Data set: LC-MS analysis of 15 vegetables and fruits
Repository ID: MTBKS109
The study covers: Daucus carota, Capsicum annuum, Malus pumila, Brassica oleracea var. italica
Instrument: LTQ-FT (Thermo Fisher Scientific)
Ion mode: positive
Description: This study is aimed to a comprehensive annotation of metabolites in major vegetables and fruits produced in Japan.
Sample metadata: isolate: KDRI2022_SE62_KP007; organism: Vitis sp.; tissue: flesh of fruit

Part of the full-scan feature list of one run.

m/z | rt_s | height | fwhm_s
751.768 | 1868 | 1.2e4 | 77
247.080 | 1873 | 6.4e3 | 77
884.214 | 1878 | 2.1e4 | 38
737.165 | 1886 | 2.0e4 | 32
261.096 | 1886 | 6.0e3 | 59
195.087 | 1891 | 1.3e4 | 1419
964.820 | 1905 | 1.6e4 | 21
1000.221 | 1905 | 1.5e4 | 29
554.158 | 1914 | 1.0e4 | 29
289.070 | 1914 | 9.2e3 | 24
207.159 | 1914 | 7.8e3 | 126
375.127 | 1918 | 1.2e4 | 24
234.097 | 1918 | 7.5e3 | 19
397.110 | 1921 | 2.1e4 | 36
469.132 | 1921 | 7.4e3 | 13
199.988 | 1921 | 7.2e3 | 40
619.117 | 1921 | 6.8e3 | 18
307.080 | 1927 | 5.4e3 | 36
290.076 | 1936 | 1.3e4 | 50
392.291 | 1945 | 7.1e3 | 49
673.645 | 1945 | 6.3e3 | 27
367.081 | 1945 | 5.6e3 | 36
290.122 | 1949 | 8.8e3 | 69
751.774 | 1954 | 9.1e3 | 89
614.054 | 1954 | 5.7e3 | 44
220.557 | 1954 | 5.1e3 | 27
465.103 | 1958 | 1.1e4 | 23
1124.105 | 1963 | 2.2e4 | 44
846.068 | 1963 | 2.0e4 | 36
561.197 | 1963 | 1.5e4 | 40
392.287 | 1963 | 7.2e3 | 61
367.150 | 1968 | 1.5e4 | 27
625.173 | 1973 | 1.6e4 | 22
1120.598 | 1977 | 8.4e3 | 26
316.035 | 1980 | 6.3e3 | 115
252.218 | 1985 | 6.5e3 | 26
205.090 | 1989 | 1.0e4 | 30
750.995 | 1989 | 9.7e3 | 37
186.076 | 1989 | 4.3e3 | 32
297.039 | 2003 | 6.6e3 | 115
670.710 | 2010 | 8.4e3 | 41
220.557 | 2010 | 4.3e3 | 28
595.145 | 2013 | 1.5e4 | 54
674.906 | 2013 | 5.3e3 | 36
419.249 | 2022 | 1.8e4 | 26
670.713 | 2026 | 1.1e4 | 62
348.128 | 2026 | 1.0e4 | 29
683.178 | 2031 | 1.5e4 | 26
573.250 | 2031 | 1.2e4 | 36
260.113 | 2031 | 1.1e4 | 31
676.591 | 2036 | 8.0e3 | 28
614.268 | 2039 | 2.2e4 | 40
208.060 | 2039 | 2.2e4 | 29
839.160 | 2039 | 9.9e3 | 48
261.144 | 2041 | 2.0e4 | 20
884.202 | 2041 | 1.9e4 | 57
246.123 | 2041 | 1.7e4 | 29
222.115 | 2041 | 1.3e4 | 21
847.066 | 2041 | 1.2e4 | 15
588.275 | 2041 | 1.1e4 | 24
751.770 | 2041 | 9.3e3 | 83
673.638 | 2041 | 6.9e3 | 90
613.692 | 2046 | 1.2e4 | 88
1382.040 | 2046 | 9.7e3 | 29
367.082 | 2046 | 6.8e3 | 50
675.324 | 2051 | 7.5e3 | 120
227.983 | 2055 | 4.8e3 | 43
386.095 | 2055 | 4.3e3 | 39
959.678 | 2060 | 1.6e4 | 39
670.708 | 2060 | 9.2e3 | 54
427.196 | 2065 | 1.7e4 | 20
287.055 | 2070 | 1.9e4 | 21
614.038 | 2070 | 6.1e3 | 39
546.030 | 2075 | 1.7e4 | 43
517.077 | 2075 | 1.4e4 | 43
222.076 | 2081 | 1.0e4 | 30
1171.279 | 2081 | 9.9e3 | 39
547.035 | 2085 | 2.0e4 | 43
673.647 | 2085 | 7.1e3 | 38
618.120 | 2085 | 7.1e3 | 62
216.123 | 2090 | 2.2e4 | 121
479.117 | 2090 | 2.1e4 | 29
577.133 | 2090 | 1.1e4 | 53
966.104 | 2090 | 5.9e3 | 31
843.101 | 2096 | 2.1e4 | 29
384.129 | 2096 | 1.9e4 | 24
346.128 | 2096 | 1.5e4 | 20
867.208 | 2096 | 1.4e4 | 42
254.103 | 2096 | 4.7e3 | 58
234.097 | 2101 | 1.5e4 | 19
250.209 | 2101 | 3.8e3 | 27
794.218 | 2105 | 1.0e4 | 28
307.080 | 2105 | 8.6e3 | 28
884.209 | 2114 | 1.3e4 | 52
367.082 | 2114 | 6.8e3 | 23
297.039 | 2114 | 5.5e3 | 90
867.218 | 2118 | 1.5e4 | 53
403.150 | 2128 | 2.0e4 | 18
467.116 | 2128 | 1.6e4 | 43
843.097 | 2133 | 2.0e4 | 44
